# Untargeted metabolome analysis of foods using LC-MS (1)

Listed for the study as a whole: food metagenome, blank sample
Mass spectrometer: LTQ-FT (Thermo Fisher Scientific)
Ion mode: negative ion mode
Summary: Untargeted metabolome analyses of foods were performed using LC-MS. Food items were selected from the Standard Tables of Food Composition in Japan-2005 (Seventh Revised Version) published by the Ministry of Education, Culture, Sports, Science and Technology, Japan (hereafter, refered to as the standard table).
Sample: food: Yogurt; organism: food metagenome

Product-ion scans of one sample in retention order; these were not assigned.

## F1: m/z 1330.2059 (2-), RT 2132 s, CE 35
strong (>30%): 1299.644 1308.812
medium (5-30%): 1277.542 1278.280 1286.680 1290.990 1300.369 1312.333 1313.175
weak (<5%): 1255.541

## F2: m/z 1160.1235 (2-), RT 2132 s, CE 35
strong (>30%): 1129.423 1138.344
medium (5-30%): 1107.381 1116.370
weak (<5%): 1120.544 1142.476 1143.117 1961.791

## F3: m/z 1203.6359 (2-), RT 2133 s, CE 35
strong (>30%): 1172.924 1181.844
medium (5-30%): 1150.879 1159.888 1186.025
weak (<5%): 781.607 1023.559 1129.520 1164.169 1186.921

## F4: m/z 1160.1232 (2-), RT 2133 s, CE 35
strong (>30%): 1129.165 1138.128
medium (5-30%): 1107.121 1116.136
weak (<5%): 1142.392

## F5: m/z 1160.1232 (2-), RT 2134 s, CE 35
strong (>30%): 1129.854 1138.376
medium (5-30%): 1107.459 1116.422 1129.162 1139.156
weak (<5%): 1108.170 1117.237 1142.762

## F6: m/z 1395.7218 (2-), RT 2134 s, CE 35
strong (>30%): 1342.983 1364.611 1365.248 1373.825
medium (5-30%): 1023.563 1320.870 1334.258 1351.939 1356.044 1378.123

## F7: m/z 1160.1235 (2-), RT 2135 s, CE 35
strong (>30%): 1129.433 1138.334
medium (5-30%): 1107.413 1116.089
weak (<5%): 1116.761 1120.921

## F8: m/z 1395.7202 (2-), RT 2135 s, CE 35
strong (>30%): 1364.881 1373.797
medium (5-30%): 1342.718 1343.350 1351.742 1356.056 1378.147 1959.108
weak (<5%): 1378.949 1749.811

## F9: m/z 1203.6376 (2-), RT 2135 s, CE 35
strong (>30%): 1172.896 1181.861
medium (5-30%): 1150.625 1151.243 1159.654 1160.297 1173.837 1186.125
weak (<5%): 1023.488 1163.883

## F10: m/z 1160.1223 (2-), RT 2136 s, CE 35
strong (>30%): 1129.407 1138.357
medium (5-30%): 1107.428 1116.394 1130.279 1139.177 1935.245
weak (<5%): 1108.168 1120.490 1142.680

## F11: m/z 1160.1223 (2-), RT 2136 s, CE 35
strong (>30%): 1129.226 1138.099
medium (5-30%): 1107.102 1116.090 1142.507
weak (<5%): 1120.428

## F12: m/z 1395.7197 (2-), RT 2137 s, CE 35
strong (>30%): 1364.821 1373.838
medium (5-30%): 1342.836 1351.908 1356.228 1378.028 1997.422
weak (<5%): 1320.910 1365.739 1378.748

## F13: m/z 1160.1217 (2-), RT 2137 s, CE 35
strong (>30%): 1129.172 1138.130
medium (5-30%): 1107.093 1116.111
weak (<5%): 1023.580 1142.413

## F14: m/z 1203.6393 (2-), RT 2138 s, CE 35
strong (>30%): 1172.932 1181.842
medium (5-30%): 1150.921 1159.673 1185.983 1989.541
weak (<5%): 1023.604 1129.303 1160.321 1164.362

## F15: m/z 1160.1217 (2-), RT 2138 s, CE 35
strong (>30%): 1129.415 1138.382
medium (5-30%): 1107.379 1116.424 1130.372 1139.208
weak (<5%): 1108.169 1142.418 1143.315

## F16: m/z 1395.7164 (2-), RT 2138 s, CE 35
strong (>30%): 1364.637 1365.287 1373.679 1374.378
medium (5-30%): 1343.017 1352.062 1356.081 1356.696 1378.032 1378.793

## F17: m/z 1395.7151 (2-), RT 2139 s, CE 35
strong (>30%): 1343.018 1364.641 1365.312 1374.030
medium (5-30%): 1351.993 1356.317 1378.021 1378.687 1986.761
weak (<5%): 1333.960

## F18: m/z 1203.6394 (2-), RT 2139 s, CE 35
strong (>30%): 1173.185 1181.637 1182.254
medium (5-30%): 1150.968 1159.985 1172.405 1186.244
weak (<5%): 1023.522 1151.786 1164.107

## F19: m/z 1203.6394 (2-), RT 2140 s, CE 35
strong (>30%): 1172.679 1181.649 1990.099
medium (5-30%): 1128.938 1150.717 1159.624 1185.854
weak (<5%): 1163.492 1321.642 1993.574

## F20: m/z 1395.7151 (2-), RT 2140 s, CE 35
strong (>30%): 1364.723 1373.739
medium (5-30%): 1333.996 1342.661 1351.710 1356.166 1377.928 1749.782
weak (<5%): 781.565 1320.741

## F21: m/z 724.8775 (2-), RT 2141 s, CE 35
strong (>30%): 702.960
medium (5-30%): 680.977

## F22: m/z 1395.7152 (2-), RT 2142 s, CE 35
strong (>30%): 1364.711 1365.315 1374.214
medium (5-30%): 1334.261 1343.012 1352.066 1356.192 1356.915 1378.095 1378.771

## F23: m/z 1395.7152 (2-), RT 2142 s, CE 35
strong (>30%): 1364.706 1373.677
medium (5-30%): 1342.701 1351.798 1378.236 1994.560
weak (<5%): 1333.742 1356.305 1377.579 1705.777

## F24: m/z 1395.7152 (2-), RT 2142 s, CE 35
strong (>30%): 1365.142 1365.763 1374.550
medium (5-30%): 1343.112 1343.795 1352.515 1356.568 1357.265 1378.625 1379.337

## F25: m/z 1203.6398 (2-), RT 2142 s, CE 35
strong (>30%): 1172.650 1173.277 1181.993
medium (5-30%): 1150.658 1151.372 1159.977 1186.378
weak (<5%): 781.608 1164.183 1174.298

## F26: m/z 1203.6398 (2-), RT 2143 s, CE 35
strong (>30%): 1172.784 1181.644
medium (5-30%): 1150.757 1159.528 1186.021
weak (<5%): 1023.636 1129.213 1142.157 1157.660 1164.024

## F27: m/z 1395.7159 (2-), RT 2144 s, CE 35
strong (>30%): 1364.701 1373.752
medium (5-30%): 1342.664 1351.712 1356.015 1377.954 1705.664
weak (<5%): 781.597 1320.803 1334.144

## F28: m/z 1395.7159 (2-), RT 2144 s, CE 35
strong (>30%): 1343.428 1365.219 1365.840 1374.407
medium (5-30%): 1352.447 1356.584 1357.338 1378.548 1379.234
weak (<5%): 1750.848

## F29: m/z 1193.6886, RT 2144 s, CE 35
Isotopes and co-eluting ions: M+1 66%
strong (>30%): 1163.662
medium (5-30%): 1115.672 1133.682 1145.717 1175.712 1178.051
weak (<5%): 847.560 865.613 1157.589 1172.110

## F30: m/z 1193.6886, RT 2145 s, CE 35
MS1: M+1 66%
strong (>30%): 1163.684 1164.693
medium (5-30%): 1115.667 1116.716 1133.678 1134.796 1145.636 1146.688 1175.651 1176.703

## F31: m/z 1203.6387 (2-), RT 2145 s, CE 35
strong (>30%): 1172.735 1181.637 1957.363
medium (5-30%): 1150.615 1159.662 1163.924 1185.982
weak (<5%): 781.606 1023.560 1162.089

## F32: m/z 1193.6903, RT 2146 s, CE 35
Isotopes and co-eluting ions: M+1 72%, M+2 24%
strong (>30%): 1163.688
medium (5-30%): 1115.671 1133.697 1145.679 1175.698 1178.078
weak (<5%): 847.601 865.714 1157.572 1172.159

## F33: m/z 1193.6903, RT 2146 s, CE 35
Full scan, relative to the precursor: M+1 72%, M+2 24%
strong (>30%): 1163.726 1164.698
medium (5-30%): 865.594 1115.688 1116.771 1133.684 1145.688 1146.700 1175.663 1176.753

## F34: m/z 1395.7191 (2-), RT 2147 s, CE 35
strong (>30%): 1343.509 1365.177 1365.796 1374.383
medium (5-30%): 1334.516 1352.461 1356.496 1357.172 1378.232 1378.875

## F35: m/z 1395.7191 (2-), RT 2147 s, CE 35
strong (>30%): 1343.902 1365.635 1366.269 1374.837
medium (5-30%): 1334.895 1352.834 1357.072 1357.736 1379.099 1379.914

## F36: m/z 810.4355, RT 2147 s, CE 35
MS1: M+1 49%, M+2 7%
strong (>30%): 722.468 766.518
weak (<5%): 793.413

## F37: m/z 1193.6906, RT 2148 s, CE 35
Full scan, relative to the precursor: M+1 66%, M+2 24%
strong (>30%): 1163.663
medium (5-30%): 1115.670 1133.761 1145.670 1175.675
weak (<5%): 847.649 865.562 1157.536 1177.892 1178.508

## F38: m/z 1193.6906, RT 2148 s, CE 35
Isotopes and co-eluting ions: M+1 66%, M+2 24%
strong (>30%): 1163.672 1164.700
medium (5-30%): 865.582 1115.692 1133.718 1134.720 1145.698 1146.714 1175.654 1176.689

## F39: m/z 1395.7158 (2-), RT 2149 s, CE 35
strong (>30%): 1343.873 1365.682 1366.321 1374.844 1379.255
medium (5-30%): 1335.070 1352.836 1356.749 1357.466
weak (<5%): 1321.605

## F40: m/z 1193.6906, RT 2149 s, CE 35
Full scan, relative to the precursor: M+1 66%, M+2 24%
strong (>30%): 1164.647
medium (5-30%): 1116.664 1134.709 1146.643 1147.650 1165.732 1176.662 1177.697
weak (<5%): 848.601 866.671

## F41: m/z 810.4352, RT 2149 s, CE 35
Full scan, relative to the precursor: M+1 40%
strong (>30%): 722.433 766.513
weak (<5%): 749.471 793.458

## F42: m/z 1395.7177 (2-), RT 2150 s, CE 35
strong (>30%): 1365.719 1366.362 1374.828
medium (5-30%): 1343.679 1344.302 1352.858 1357.400 1378.664 1379.297
weak (<5%): 1335.367

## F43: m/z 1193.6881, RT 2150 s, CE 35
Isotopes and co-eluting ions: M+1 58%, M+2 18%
strong (>30%): 1164.668 1165.690
medium (5-30%): 1116.631 1134.723 1146.656 1147.669 1176.662 1177.710
weak (<5%): 866.679 1117.669

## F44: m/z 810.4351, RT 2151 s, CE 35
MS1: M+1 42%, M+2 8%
strong (>30%): 722.455 766.434
weak (<5%): 749.476 793.394

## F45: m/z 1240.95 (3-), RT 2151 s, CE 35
strong (>30%): 1211.391 1220.312 1226.045 1993.114
medium (5-30%): 1182.245 1190.795 1196.713 1205.004 1205.627 1213.937

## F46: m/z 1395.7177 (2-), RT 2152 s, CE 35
strong (>30%): 1366.179 1366.817 1375.362
medium (5-30%): 1335.427 1344.208 1344.832 1353.352 1357.551 1379.519 1380.211

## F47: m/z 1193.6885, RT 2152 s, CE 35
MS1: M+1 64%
strong (>30%): 1164.692 1165.693
medium (5-30%): 1116.631 1134.706 1146.686 1176.667 1177.694
weak (<5%): 848.549 1117.763 1147.671

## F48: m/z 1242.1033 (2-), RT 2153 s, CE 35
strong (>30%): 1158.276 1211.360 1212.460 1220.146 1220.796 1227.115
medium (5-30%): 1197.826 1206.599 1221.557 1224.426

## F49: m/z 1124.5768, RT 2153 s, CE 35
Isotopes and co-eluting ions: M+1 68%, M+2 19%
strong (>30%): 1106.503
medium (5-30%): 1088.510
weak (<5%): 719.525

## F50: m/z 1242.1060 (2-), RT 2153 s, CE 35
strong (>30%): 1211.452 1220.104 1220.876
medium (5-30%): 1158.399 1159.069 1212.476 1221.906 1224.453 1227.147 1227.820

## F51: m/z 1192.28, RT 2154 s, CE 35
strong (>30%): 1162.620 1171.615 1177.346
medium (5-30%): 1142.046 1147.992 1156.736 1170.821
weak (<5%): 1119.601 1127.307 1165.296

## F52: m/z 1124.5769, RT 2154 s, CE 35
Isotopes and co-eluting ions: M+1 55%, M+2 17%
strong (>30%): 1106.560
medium (5-30%): 719.433 1088.530

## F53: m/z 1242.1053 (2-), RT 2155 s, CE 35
strong (>30%): 1158.404 1211.365 1220.132 1220.762 1227.135
medium (5-30%): 1048.433 1136.416 1206.417 1212.471 1224.387

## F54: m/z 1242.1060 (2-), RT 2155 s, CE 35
strong (>30%): 1211.458 1220.473
medium (5-30%): 1136.773 1158.423 1159.160 1212.277 1221.304 1224.121 1224.827 1227.588

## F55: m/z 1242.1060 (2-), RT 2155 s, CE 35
strong (>30%): 1211.156 1212.079 1220.096 1220.909 1226.739
medium (5-30%): 1158.101 1197.492 1205.392 1206.146 1943.447

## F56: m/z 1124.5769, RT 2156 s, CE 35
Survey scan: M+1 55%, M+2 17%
strong (>30%): 1106.592 1107.566
medium (5-30%): 719.425 1088.541 1089.566
weak (<5%): 720.463 737.286

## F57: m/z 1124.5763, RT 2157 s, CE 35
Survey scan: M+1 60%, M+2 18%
strong (>30%): 1106.514
medium (5-30%): 719.473 1088.608

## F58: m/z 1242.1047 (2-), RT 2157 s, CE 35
strong (>30%): 1158.396 1211.360 1220.072 1220.694 1227.236
medium (5-30%): 1205.366 1206.234 1212.433 1221.523 1224.399

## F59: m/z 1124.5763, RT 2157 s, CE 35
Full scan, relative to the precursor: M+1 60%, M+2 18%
strong (>30%): 1106.501 1107.557
medium (5-30%): 1088.559 1089.600
weak (<5%): 719.429 720.509

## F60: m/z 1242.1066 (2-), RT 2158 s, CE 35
strong (>30%): 1211.405 1220.418 1221.205
medium (5-30%): 1136.261 1158.430 1159.103 1212.194 1224.795 1227.486 1961.495

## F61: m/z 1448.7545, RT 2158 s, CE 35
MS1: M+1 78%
strong (>30%): 1219.643 1316.629 1333.658 1430.646 1431.648
medium (5-30%): 765.551 993.573 1201.610 1315.809
weak (<5%): 1106.701

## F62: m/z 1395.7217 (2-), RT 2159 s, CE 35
strong (>30%): 1364.929 1373.874
medium (5-30%): 1342.677 1343.410 1351.941 1356.049 1378.311
weak (<5%): 1023.602 1320.876 1749.639

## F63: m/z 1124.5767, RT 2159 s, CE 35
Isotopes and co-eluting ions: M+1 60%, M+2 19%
strong (>30%): 1106.548
medium (5-30%): 1088.595 1107.537
weak (<5%): 719.457 1089.548

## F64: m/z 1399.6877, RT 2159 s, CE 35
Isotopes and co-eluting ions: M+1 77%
strong (>30%): 1335.626 1381.606 1382.606
medium (5-30%): 1011.563 1075.473 1139.536 1317.677 1318.616 1364.577 1367.957

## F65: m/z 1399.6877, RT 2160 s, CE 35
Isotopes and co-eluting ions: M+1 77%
strong (>30%): 1335.654 1381.658 1382.636
medium (5-30%): 1075.599 1139.577 1317.666 1318.641 1364.687 1365.657 1383.649

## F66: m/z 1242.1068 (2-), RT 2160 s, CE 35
strong (>30%): 1211.166 1212.036 1220.252 1226.490
medium (5-30%): 1158.187 1205.279 1206.046 1221.048 1224.135 1227.099

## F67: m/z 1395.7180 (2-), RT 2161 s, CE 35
strong (>30%): 1364.839 1373.793
medium (5-30%): 1334.263 1342.823 1351.869 1356.050 1378.070 1378.754
weak (<5%): 1705.641 1749.721

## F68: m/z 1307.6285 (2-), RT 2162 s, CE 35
strong (>30%): 1276.872 1285.878
medium (5-30%): 1289.898
weak (<5%): 1113.827 1181.881 1206.897 1267.865 1270.976 1292.689 1779.922

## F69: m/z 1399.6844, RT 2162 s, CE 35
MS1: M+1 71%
strong (>30%): 1139.515 1335.706 1381.629 1382.665
medium (5-30%): 1075.641 1317.643 1318.626 1364.653 1365.656 1368.149

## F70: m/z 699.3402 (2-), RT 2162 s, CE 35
strong (>30%): 667.622 690.651 1139.509
medium (5-30%): 514.432 562.628 578.490 659.140 681.750 1011.508 1140.529

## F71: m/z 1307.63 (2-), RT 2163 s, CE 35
strong (>30%): 1276.991 1285.992 1286.658
medium (5-30%): 1113.914 1277.804 1290.365
weak (<5%): 1267.805 1285.377 1293.236 1779.842

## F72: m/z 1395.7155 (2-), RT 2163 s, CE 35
strong (>30%): 1364.687 1365.326 1373.852
medium (5-30%): 1342.674 1343.296 1351.953 1356.036 1356.706 1378.029 1378.752

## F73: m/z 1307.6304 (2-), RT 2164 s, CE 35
strong (>30%): 1276.899 1285.890
medium (5-30%): 1270.912 1289.988
weak (<5%): 1104.798 1113.811 1181.860 1292.872 1779.759 1908.833

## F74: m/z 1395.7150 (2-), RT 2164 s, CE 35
strong (>30%): 1364.700 1365.338 1374.006
medium (5-30%): 1343.125 1352.246 1356.033 1356.645 1374.773 1378.059 1378.801

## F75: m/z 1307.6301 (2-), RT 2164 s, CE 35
strong (>30%): 1277.035 1285.993 1286.661
medium (5-30%): 1271.063 1277.736 1290.075
weak (<5%): 1113.849 1182.062 1207.095 1293.009

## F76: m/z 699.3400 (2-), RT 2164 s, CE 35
strong (>30%): 667.623 690.658 1139.574
medium (5-30%): 241.156 514.512 562.483 658.797 682.088 1075.477 1140.623

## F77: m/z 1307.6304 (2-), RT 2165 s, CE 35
strong (>30%): 1285.887
medium (5-30%): 1271.041 1276.890 1292.822
weak (<5%): 1113.794 1267.832 1283.862 1289.653 1779.762 1905.755

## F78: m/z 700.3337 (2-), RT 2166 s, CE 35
strong (>30%): 678.574
medium (5-30%): 656.454 667.725 1139.510
weak (<5%): 613.873 657.082 668.564 690.420 691.208 1140.570

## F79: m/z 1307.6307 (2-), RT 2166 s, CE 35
strong (>30%): 1286.008
medium (5-30%): 1276.940 1277.689 1286.716 1290.297
weak (<5%): 1114.240 1181.857 1270.945 1292.882 1779.889

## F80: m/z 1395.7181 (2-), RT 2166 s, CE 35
strong (>30%): 1365.125 1374.015
medium (5-30%): 1343.143 1352.010 1356.025 1356.913 1378.068 1378.715
weak (<5%): 1023.552 1749.656

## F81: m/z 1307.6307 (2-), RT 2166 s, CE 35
strong (>30%): 1276.661 1285.633
medium (5-30%): 1289.564 1779.844 1908.780
weak (<5%): 1113.543 1181.632 1270.603 1292.619 1905.761

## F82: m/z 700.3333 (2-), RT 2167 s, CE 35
strong (>30%): 678.556
medium (5-30%): 656.563
weak (<5%): 592.011 613.896 667.712 669.564 690.602 1139.586

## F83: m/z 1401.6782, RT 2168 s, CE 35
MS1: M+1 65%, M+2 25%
strong (>30%): 1357.597
medium (5-30%): 1228.671 1272.668 1313.609 1319.745 1336.755 1339.630 1382.667 1383.635 1384.694

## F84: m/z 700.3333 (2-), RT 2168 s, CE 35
strong (>30%): 678.625
medium (5-30%): 656.686 679.496
weak (<5%): 614.065

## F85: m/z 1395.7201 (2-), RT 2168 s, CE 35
strong (>30%): 1365.044 1374.088
medium (5-30%): 1343.145 1352.099 1356.424 1365.744 1374.767 1378.026 1378.671
weak (<5%): 1334.556

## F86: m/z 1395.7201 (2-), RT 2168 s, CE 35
strong (>30%): 1342.732 1364.756 1373.668
medium (5-30%): 1333.987 1351.760 1356.094 1378.008 1749.790 1992.425
weak (<5%): 1320.739

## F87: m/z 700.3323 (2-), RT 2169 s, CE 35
strong (>30%): 678.564
medium (5-30%): 614.050 656.601
weak (<5%): 592.064 667.687

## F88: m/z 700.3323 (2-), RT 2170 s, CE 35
strong (>30%): 678.633
medium (5-30%): 656.647
weak (<5%): 614.137 679.431

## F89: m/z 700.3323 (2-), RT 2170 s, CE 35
strong (>30%): 678.671
medium (5-30%): 656.662 679.495
weak (<5%): 614.134 657.580 669.582

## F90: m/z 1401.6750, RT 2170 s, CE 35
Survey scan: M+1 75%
strong (>30%): 1357.611
medium (5-30%): 1228.582 1272.584 1313.589 1339.582 1383.657
weak (<5%): 1184.609 1210.642 1254.541 1295.643

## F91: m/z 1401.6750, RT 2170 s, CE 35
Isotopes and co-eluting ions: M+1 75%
strong (>30%): 1357.644 1358.618
medium (5-30%): 1228.592 1272.633 1313.603 1314.611 1339.572 1383.616 1384.601 1387.070

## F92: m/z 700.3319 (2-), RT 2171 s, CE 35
strong (>30%): 678.621
medium (5-30%): 614.072 656.650 679.450

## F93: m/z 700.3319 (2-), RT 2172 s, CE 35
strong (>30%): 678.745
medium (5-30%): 656.722
weak (<5%): 613.958

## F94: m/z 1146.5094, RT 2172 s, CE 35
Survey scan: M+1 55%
strong (>30%): 1048.569
medium (5-30%): 476.307 718.406 1000.276 1018.519 1030.562
weak (<5%): 520.366 674.432 1004.548 1031.686

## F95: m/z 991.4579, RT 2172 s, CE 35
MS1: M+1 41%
strong (>30%): 876.414 973.463
medium (5-30%): 814.421 832.450 858.482 929.524 943.483 947.490 955.508 961.423

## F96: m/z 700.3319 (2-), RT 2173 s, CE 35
strong (>30%): 678.646
medium (5-30%): 656.645 679.515
weak (<5%): 613.869

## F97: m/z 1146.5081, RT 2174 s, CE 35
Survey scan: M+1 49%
strong (>30%): 1048.512
medium (5-30%): 718.431 1000.392 1018.505 1030.541
weak (<5%): 476.267 520.236 1004.496 1031.574 1128.471

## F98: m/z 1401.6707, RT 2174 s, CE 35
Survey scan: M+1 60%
strong (>30%): 1357.578
medium (5-30%): 1228.605 1272.598 1313.684 1339.587 1383.609 1386.763
weak (<5%): 1210.659 1254.663 1371.650

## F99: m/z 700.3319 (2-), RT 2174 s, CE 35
strong (>30%): 679.078
medium (5-30%): 657.115 679.956
weak (<5%): 614.588

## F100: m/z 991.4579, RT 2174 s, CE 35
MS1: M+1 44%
strong (>30%): 876.408 973.556
medium (5-30%): 814.480 832.415 858.556 929.524 943.495 947.589 955.410 961.506
